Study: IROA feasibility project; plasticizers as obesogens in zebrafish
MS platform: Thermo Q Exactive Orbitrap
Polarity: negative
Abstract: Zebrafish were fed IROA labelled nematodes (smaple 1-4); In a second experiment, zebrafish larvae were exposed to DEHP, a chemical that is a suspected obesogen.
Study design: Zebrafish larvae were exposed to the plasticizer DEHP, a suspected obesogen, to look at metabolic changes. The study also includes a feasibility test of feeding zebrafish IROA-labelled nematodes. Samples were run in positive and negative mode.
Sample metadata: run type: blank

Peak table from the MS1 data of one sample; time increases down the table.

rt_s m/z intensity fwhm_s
336 99.020 1.7e4 2
337 84.009 4.5e4 6
337 117.114 1.4e4 1
337 116.851 1.2e4 2
337 100.988 6.9e4 2
337 246.944 3.0e4 9
337 91.995 9.1e3 4
337 94.980 1.6e4 4
338 263.939 1.6e4 1
338 242.907 1.4e4 1
339 128.035 8.4e3 4
339 310.917 1.3e4 6
340 100.988 5.7e4 2
340 340.937 2.3e4 2
340 238.914 1.7e4 1
340 116.950 8.4e3 20
341 374.913 1.9e4 2
341 100.988 6.2e4 3
341 302.899 1.8e4 2
342 206.972 1.4e4 2
342 89.076 8.0e4 1
343 146.966 8.7e3 8
343 308.930 1.7e4 2
344 198.894 2.1e4 2
344 256.902 1.5e4 2
344 100.988 6.2e4 2
345 102.949 1.1e4 8
345 246.944 2.5e4 3
345 219.893 2.4e4 3
345 238.878 2.4e4 2
346 261.951 1.1e4 2
346 184.970 2.6e4 12
346 157.979 2.0e4 2
346 286.934 1.7e4 2
346 202.950 1.1e4 5
346 190.000 3.0e4 29
347 100.988 5.4e4 1
347 116.986 3.6e4 3
348 156.963 1.9e4 3
348 82.971 1.8e4 2
